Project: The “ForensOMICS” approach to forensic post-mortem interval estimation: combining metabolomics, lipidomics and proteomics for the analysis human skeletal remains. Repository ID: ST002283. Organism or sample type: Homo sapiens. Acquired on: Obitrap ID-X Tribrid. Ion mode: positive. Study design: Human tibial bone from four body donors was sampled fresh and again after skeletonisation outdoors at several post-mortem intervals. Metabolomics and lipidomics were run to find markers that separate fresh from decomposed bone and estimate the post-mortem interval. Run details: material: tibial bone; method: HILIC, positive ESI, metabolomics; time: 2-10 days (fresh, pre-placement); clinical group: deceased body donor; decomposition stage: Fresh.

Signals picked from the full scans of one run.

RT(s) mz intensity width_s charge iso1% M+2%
101 756.6173 5.6e5 4 1 67 -
101 668.5655 4.9e5 5 1 52 -
101 844.6696 4.2e5 4 1 41 -
101 770.5961 4.2e5 4 1 43 -
101 814.6226 4.2e5 4 1 44 -
101 403.3777 4.2e5 4 1 22 -
101 624.5393 4.0e5 3 1 49 -
101 858.6482 3.7e5 5 1 48 -
101 726.5706 3.5e5 3 1 40 -
101 830.6545 3.4e5 4 1 62 -
102 375.3466 1.1e6 5 1 22 -
102 419.3725 8.3e5 6 1 27 -
102 361.3306 6.9e5 5 1 21 -
102 420.4042 6.2e5 5 1 25 -
102 405.3568 4.6e5 5 1 24 -
102 674.4605 4.4e5 4 1 39 -
102 902.6745 3.3e5 5 1 58 -
102 447.4037 3.3e5 5 1 25 -
103 338.3408 2.7e6 4 1 27 2
103 508.4558 2.0e6 7 1 32 -
103 436.3989 1.5e6 6 1 24 -
103 464.4300 1.1e6 6 1 31 -
103 466.4093 8.2e5 6 1 24 -
103 714.5707 5.8e5 6 1 36 -
103 422.3834 5.6e5 6 1 24 -
103 688.4974 4.5e5 4 - - -
103 548.4066 3.9e5 8 2 60 -
103 671.5482 3.7e5 5 - - -
103 675.6743 3.5e5 4 1 44 -
103 946.7011 3.3e5 6 - - -
103 444.3787 3.2e5 6 - - -
103 485.2887 6.7e6 6 1 31 6
103 502.3153 6.5e6 6 1 33 8
103 267.1712 1.9e6 5 1 12 -
103 651.4714 1.3e6 6 1 43 15
103 392.3732 6.9e5 6 1 27 -
103 669.4819 6.1e5 6 1 36 -
103 481.4282 5.4e5 8 1 24 -
103 226.1795 4.7e5 5 - - -
103 592.9342 4.4e5 6 - - -
103 337.2000 3.6e5 5 - - -
103 347.3150 3.4e5 6 - - -
103 209.1530 3.2e5 5 - - -
104 228.1951 5.9e5 5 1 15 -
104 211.1087 4.6e5 5 - - -
104 354.3359 5.5e5 6 1 39 -
105 543.3415 4.1e6 6 1 34 7
105 552.4819 2.4e6 8 1 34 6
105 480.4249 2.0e6 7 - - -
105 510.4350 6.8e5 8 - - -
106 640.5340 4.6e6 6 1 39 8
106 596.5080 3.5e6 6 1 34 7
106 568.4766 3.0e6 6 1 34 7
106 524.4507 2.3e6 8 1 34 7
106 530.3462 2.1e6 6 1 33 -
106 394.3520 2.1e6 5 1 26 -
106 333.2989 1.4e6 6 1 21 -
106 377.3258 1.3e6 5 - - -
106 350.3258 1.2e6 6 1 19 22
106 452.3938 8.9e5 5 1 25 -
106 319.2833 7.0e5 5 1 23 -
106 408.3677 6.2e5 6 1 23 -
106 336.3099 5.4e5 5 1 18 -
106 554.4610 4.3e5 7 1 37 -
106 336.3251 4.3e5 7 1 32 -
106 556.4036 3.9e5 8 2 60 -
106 364.3414 3.6e5 7 - - -
106 534.3905 3.2e5 7 - - -
106 380.3366 1.0e6 5 1 22 -
106 570.4190 5.5e5 9 2 49 -
106 636.4584 4.8e5 7 2 80 -
106 305.2677 4.3e5 5 1 16 -
106 592.4323 3.7e5 9 - - -
107 279.2309 4.0e5 6 - - -
107 578.4161 3.7e5 8 2 67 -
107 644.4566 3.4e5 5 2 86 -
107 684.5601 6.0e6 6 1 40 9
107 482.4040 4.2e6 5 1 29 4
107 612.5027 4.0e6 5 1 40 7
107 438.3780 3.2e6 5 1 26 5
107 468.3884 2.2e6 5 1 27 -
107 424.3627 1.8e6 4 1 22 -
107 307.2469 9.9e5 4 1 22 -
107 496.4197 9.0e5 5 1 32 -
107 540.4455 8.7e5 5 1 36 -
107 363.3098 7.9e5 5 - - -
107 658.4720 6.8e5 6 2 62 -
107 614.4456 6.8e5 5 2 52 -
107 291.2520 5.6e5 4 - - -
107 666.4689 5.5e5 5 2 54 -
107 328.3200 5.3e5 5 - - -
107 300.2887 5.3e5 5 - - -
107 151.0959 5.0e5 6 - - -
107 157.0490 4.7e5 5 - - -
107 277.1272 4.6e5 4 - - -
107 600.4301 4.2e5 5 2 68 -
107 421.3517 3.5e5 5 - - -
107 622.4424 3.5e5 7 2 93 -
107 540.4091 3.2e5 7 - - -
108 772.6123 1.1e7 5 1 42 11
108 816.6383 1.0e7 6 1 51 14
108 728.5863 8.5e6 5 1 46 12
108 744.5811 6.1e6 6 1 40 10
108 700.5551 5.9e6 6 1 43 11
108 861.6675 5.8e6 6 - - -
108 656.5290 5.3e6 5 1 43 8
108 526.4299 3.7e6 5 1 28 4
108 570.4559 3.2e6 6 1 24 7
108 512.4142 2.1e6 5 1 29 -
108 556.4402 1.4e6 5 1 30 11
108 584.4714 8.8e5 5 1 47 -
108 249.2052 8.5e5 4 1 22 -
108 295.2258 8.0e5 8 1 20 -
108 628.4974 5.9e5 6 1 48 -
108 284.1880 5.6e5 3 - - -
108 702.4980 4.8e5 6 2 75 -
108 680.9865 4.8e5 4 - - -
108 724.5107 4.4e5 3 2 85 -
108 598.4870 4.2e5 7 - - -
108 584.4355 4.1e5 5 1 44 -
108 628.4614 3.9e5 5 - - -
108 496.3834 3.6e5 5 - - -
108 710.4952 3.3e5 7 2 69 -
108 672.4881 3.2e5 5 - - -
108 277.2153 5.1e5 7 - - -
108 672.5240 4.7e5 6 1 53 -
108 746.5239 3.3e5 5 2 93 -
110 614.4819 2.1e6 6 1 37 8
110 496.8751 5.7e5 9 - - -
110 330.2629 5.6e5 6 - - -
110 293.1949 5.2e5 5 - - -
110 335.2190 3.8e5 7 - - -
111 860.6639 1.2e7 6 - - -
111 788.6071 7.5e6 6 1 44 10
111 483.3754 7.4e6 7 2 63 -
111 616.4566 5.3e6 3 1 8 -
111 395.3626 2.9e6 4 1 26 -
111 658.5081 2.0e6 5 1 30 12
111 862.6703 1.8e6 6 1 28 -
111 616.9579 1.4e6 3 - - -
111 600.4664 1.2e6 6 1 30 -
111 644.4926 1.1e6 5 1 31 -
111 453.4156 8.1e5 4 - - -
111 716.5499 4.2e5 5 - - -
111 475.3638 4.0e5 5 - - -
111 732.5446 3.8e5 7 - - -
111 301.2151 3.7e5 12 - - -
111 637.4665 1.8e7 4 2 62 -
111 904.6901 1.5e7 6 1 51 15
111 659.4796 1.4e7 4 2 71 -
111 948.7166 1.3e7 6 1 51 18
111 832.6330 9.2e6 5 1 47 12
111 876.6588 8.7e6 7 1 50 14
111 992.7427 8.5e6 8 1 55 19
111 920.6852 6.0e6 8 1 47 17
111 702.5340 1.4e6 6 1 29 -
111 228.1951 1.2e6 5 1 18 -
111 682.9969 1.1e6 6 - - -
111 688.5186 7.6e5 5 1 32 -
111 580.9294 7.5e5 3 - - -
111 746.5601 7.4e5 6 1 47 -
111 470.3631 5.5e5 7 - - -
111 344.2254 5.3e5 5 - - -
111 760.5758 4.3e5 6 - - -
111 317.2100 3.2e5 7 - - -
112 474.8622 6.8e5 8 - - -
112 126.0544 6.0e5 5 - - -
113 505.3886 1.6e7 9 2 53 -
113 681.4923 8.7e6 6 2 75 -
113 703.5055 6.7e6 5 2 75 -
113 623.4507 4.9e6 5 2 69 -
113 469.3598 3.7e6 7 2 58 -
113 460.8472 4.9e5 5 2 43 -
113 497.3775 4.3e5 6 - - -
114 527.4012 2.0e7 8 2 62 -
114 725.5186 6.6e6 5 2 72 -
114 645.4638 4.9e6 5 2 63 -
114 667.4769 3.8e6 5 2 75 -
114 518.8882 6.0e5 7 1 24 -
114 995.7514 3.4e5 7 - - -
114 482.8595 4.3e5 7 - - -
115 491.3729 9.5e6 8 2 51 -
115 747.5316 4.5e6 5 2 85 -
115 964.7113 4.0e6 8 1 54 18
115 689.4898 3.2e6 5 2 97 -
115 519.0410 4.0e5 5 3 60 -
115 571.4269 3.8e7 4 2 67 -
115 549.4142 3.1e7 4 2 63 -
115 513.3856 1.5e7 4 2 58 -
115 769.5444 4.8e6 4 2 72 -
115 733.5160 2.8e6 5 2 73 -
115 791.5571 2.7e6 5 2 87 -
115 711.5029 2.7e6 4 2 94 -
115 548.3916 1.5e6 4 3 94 -
115 533.7163 1.2e6 3 3 104 -
115 173.4589 9.8e5 3 - - -
115 540.9012 8.6e5 4 2 39 -
115 437.3728 5.4e5 7 - - -
115 504.8737 4.4e5 5 - - -
115 790.5854 4.0e5 7 - - -
